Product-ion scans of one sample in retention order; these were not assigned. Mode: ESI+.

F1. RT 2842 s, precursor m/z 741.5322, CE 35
Very strong [>70%] | 600.4462
Medium [10-30%] | 599.5242

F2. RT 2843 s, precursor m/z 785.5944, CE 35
Very strong [>70%] | 553.4435 520.4522
Strong [30-70%] | 767.0347 739.6960 621.5542 505.2685 504.4052 503.5464
Medium [10-30%] | 750.3447 521.9481 507.7373 333.0598 256.2712
Weak [<10%] | 767.7830 715.9918 644.7147 599.4366 502.7188 431.0432 347.1307

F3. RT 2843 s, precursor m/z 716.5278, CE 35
Very strong [>70%] | 575.4471

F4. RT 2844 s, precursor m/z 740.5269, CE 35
Very strong [>70%] | 599.4116

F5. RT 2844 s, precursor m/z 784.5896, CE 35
Very strong [>70%] | 553.4766
Strong [30-70%] | 520.3007 502.3923
Medium [10-30%] | 738.6258 635.4915 601.4585 504.3820 331.6525
Weak [<10%] | 559.4505 522.4768 505.5219 500.4542

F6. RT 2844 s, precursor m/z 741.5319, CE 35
Very strong [>70%] | 600.4771
Strong [30-70%] | 599.8640

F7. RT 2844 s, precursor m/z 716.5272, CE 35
Very strong [>70%] | 575.4579

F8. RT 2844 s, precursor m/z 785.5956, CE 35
Very strong [>70%] | 520.2759 502.4755
Strong [30-70%] | 560.8231 523.5351 522.3470 505.5816 504.4809 503.1141
Medium [10-30%] | 767.3096 739.6667 663.4932 623.2136 609.3564 602.4902 601.2703 575.5825 553.3294 515.7722 439.4631
Weak [<10%] | 711.4714 613.3464 573.1866 524.7144 387.1171

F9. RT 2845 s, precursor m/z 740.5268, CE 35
Very strong [>70%] | 599.4130

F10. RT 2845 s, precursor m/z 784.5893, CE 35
Very strong [>70%] | 502.3046
Strong [30-70%] | 641.5300 504.3138
Medium [10-30%] | 765.6225 655.1444 643.2021 522.1365 521.4953 520.3113 476.5458
Weak [<10%] | 763.4326 734.5454 671.2357 622.0982 601.4686 596.7358 505.6112 381.2602

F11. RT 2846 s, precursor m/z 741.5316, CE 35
Very strong [>70%] | 600.4896
Medium [10-30%] | 599.6509

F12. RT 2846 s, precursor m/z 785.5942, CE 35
Very strong [>70%] | 502.4108
Strong [30-70%] | 553.4222 521.2562 520.3093 504.5486 503.3596
Medium [10-30%] | 726.6565 687.7027 662.1878 602.6224 600.4183 523.3862 522.5628 500.2349
Weak [<10%] | 767.7060 749.6619 742.5391 720.4941 713.6116 669.4009 635.6124 632.2772 621.5131 601.2775 507.4376 447.1942 323.0179 293.2095

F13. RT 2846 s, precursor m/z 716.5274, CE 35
Very strong [>70%] | 575.4182

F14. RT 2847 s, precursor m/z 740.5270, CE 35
Very strong [>70%] | 599.3994

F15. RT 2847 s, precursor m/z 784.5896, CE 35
Very strong [>70%] | 520.2173 502.2377
Strong [30-70%] | 504.4803
Medium [10-30%] | 738.4483 671.5787 522.2618
Weak [<10%] | 766.4136 739.6982 699.3196 642.7012 600.5798 575.2722 505.2489 503.5668 387.0696 321.1903 311.2446

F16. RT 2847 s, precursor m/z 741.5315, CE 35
Very strong [>70%] | 600.4239
Medium [10-30%] | 599.4127

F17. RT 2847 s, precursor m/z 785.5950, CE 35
Very strong [>70%] | 696.7584 520.2000
Strong [30-70%] | 749.1915 655.3668 553.7045 537.3179 524.5042 521.3014 504.3940 502.4957 321.3775
Medium [10-30%] | 782.5694 738.9368 672.1629 654.0917 519.1169 505.4529 503.4077 465.2079 353.2887 319.3845 312.1882
Weak [<10%] | 767.7052 602.8907 473.1157

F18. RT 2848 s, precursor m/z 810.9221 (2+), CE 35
Very strong [>70%] | 736.5416
Strong [30-70%] | 680.0715
Medium [10-30%] | 1165.5431 1164.5112 788.0440 737.4097 722.6472
Weak [<10%] | 1358.6255 1223.6362 1222.5634 1221.5503 1166.5537 1066.5193 1065.5088 995.6201 994.5000 801.9782 801.3307 794.0063 793.1619 788.9273 781.2801 780.1352 764.2599 728.2763 727.5548 723.5515 680.9398 666.4788 665.7830 539.2714 538.0461 456.1883 439.1692 399.2632 308.2004

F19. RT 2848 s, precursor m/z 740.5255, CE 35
Very strong [>70%] | 599.3851

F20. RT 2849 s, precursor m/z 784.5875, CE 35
Very strong [>70%] | 564.5377 520.1799 502.4777
Strong [30-70%] | 601.1918 562.3365 549.4260 522.4457 504.2739
Medium [10-30%] | 653.4719 626.1855 524.4828 505.0671 445.3156 443.4243
Weak [<10%] | 710.3362 553.2497 503.4711 335.0421

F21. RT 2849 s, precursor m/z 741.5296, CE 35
Very strong [>70%] | 600.4650
Medium [10-30%] | 599.4969

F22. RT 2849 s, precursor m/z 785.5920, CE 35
Very strong [>70%] | 505.4430
Strong [30-70%] | 756.8128 523.2494 504.3410 502.2612
Medium [10-30%] | 767.6783 739.2137 711.4630 644.8087 581.4675 522.0591 521.3596 499.1378 438.8636
Weak [<10%] | 525.3499 520.1809 506.3639 503.0021 478.4991

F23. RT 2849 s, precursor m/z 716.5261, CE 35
Very strong [>70%] | 575.4763

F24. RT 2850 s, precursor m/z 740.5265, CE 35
Very strong [>70%] | 599.3762

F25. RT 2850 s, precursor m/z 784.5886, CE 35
Very strong [>70%] | 553.4628
Strong [30-70%] | 522.2253 520.2741 502.4163
Medium [10-30%] | 766.4010 715.7327 710.6047 681.7589 671.6192 630.1023 601.4563 558.9609 504.2540 427.3466
Weak [<10%] | 725.0922 705.6002 500.5179 484.1208 455.3997 447.1469 446.4833 442.9917 428.2803 382.1703

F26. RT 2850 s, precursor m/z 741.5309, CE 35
Very strong [>70%] | 600.4230
Medium [10-30%] | 599.5310

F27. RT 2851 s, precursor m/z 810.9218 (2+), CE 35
Very strong [>70%] | 736.5661
Strong [30-70%] | 680.0723
Medium [10-30%] | 1165.5076 1164.4623 788.4782 787.8163 722.5584 666.0706
Weak [<10%] | 1358.5560 1223.6030 1222.5867 1221.5046 1166.5048 1136.4719 1066.4436 1065.3669 995.6228 994.4261 801.7210 793.8952 793.1309 780.4405 737.4105 728.4411 727.6777 723.5026 680.9413 667.0211 626.4305 555.2595 538.2994 456.2211 439.1758 421.2861 399.2849 308.3088

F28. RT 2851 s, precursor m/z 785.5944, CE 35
Very strong [>70%] | 553.5391
Strong [30-70%] | 521.3909 504.6782 503.3915
Medium [10-30%] | 752.9985 657.8865 631.4395 621.0388 565.7190 522.6774 520.3513 427.1468 314.8293
Weak [<10%] | 754.4986 644.6071 599.7107 569.5151 525.2592 505.3710 502.3984 501.2869 487.2386 351.1772 329.8747

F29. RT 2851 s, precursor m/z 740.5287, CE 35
Very strong [>70%] | 599.4362

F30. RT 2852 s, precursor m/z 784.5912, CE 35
Very strong [>70%] | 553.3444 520.3923 504.3793
Strong [30-70%] | 574.1362 502.4075
Medium [10-30%] | 767.4410 737.9581 649.6103 643.2208 601.6743 524.5034 522.6884 522.0240 506.9775
Weak [<10%] | 756.1870 702.5433 612.5709 500.6746 494.4546 381.2714

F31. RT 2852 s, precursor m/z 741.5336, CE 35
Very strong [>70%] | 600.4384
Medium [10-30%] | 599.5301

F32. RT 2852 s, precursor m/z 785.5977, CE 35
Very strong [>70%] | 553.3716
Strong [30-70%] | 522.3854 505.3653 504.3469 503.6027
Medium [10-30%] | 767.5020 742.3861 523.2917 520.2818 502.3548
Weak [<10%] | 739.2566 602.4915 519.2601 493.3794

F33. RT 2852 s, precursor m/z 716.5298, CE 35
Very strong [>70%] | 575.4108

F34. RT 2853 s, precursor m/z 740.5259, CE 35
Very strong [>70%] | 599.3922

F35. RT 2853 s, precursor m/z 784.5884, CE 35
Very strong [>70%] | 504.3331 502.3452
Strong [30-70%] | 752.1948 553.5350 522.3159 520.4016
Medium [10-30%] | 711.4210 643.1946 619.1450 575.0426 320.0564
Weak [<10%] | 759.1205 737.2137 601.5273 600.6614 503.5199 499.3109 258.0619

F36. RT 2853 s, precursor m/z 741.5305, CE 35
Very strong [>70%] | 600.4371
Medium [10-30%] | 599.4196

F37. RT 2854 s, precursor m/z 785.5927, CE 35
Very strong [>70%] | 520.3467 504.4797 502.2595
Strong [30-70%] | 602.3620 554.6661 553.4705 505.3475 503.2975
Medium [10-30%] | 672.3405 529.5132 528.8376 523.2662 522.1013 521.1344 506.9156 500.3731 417.2481
Weak [<10%] | 767.7538 739.7715 695.4166 643.5123 616.9592 462.1617 386.9633

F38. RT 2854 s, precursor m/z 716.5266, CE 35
Very strong [>70%] | 575.4515

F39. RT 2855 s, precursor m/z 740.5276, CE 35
Very strong [>70%] | 599.3619

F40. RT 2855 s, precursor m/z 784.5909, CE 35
Very strong [>70%] | 520.3802 504.3898
Strong [30-70%] | 738.3297 582.5190 553.5790 502.3799
Medium [10-30%] | 750.5417 643.5538 601.6556 522.6750 503.1578 461.3986 456.3435
Weak [<10%] | 671.3431 542.3128 331.1080 241.1645

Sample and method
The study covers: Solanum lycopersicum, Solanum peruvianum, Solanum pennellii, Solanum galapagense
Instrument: LTQ-FT (Thermo Fisher Scientific)
This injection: cultivar: LA1408; tissue: fruit; organism: Solanum galapagense
Title: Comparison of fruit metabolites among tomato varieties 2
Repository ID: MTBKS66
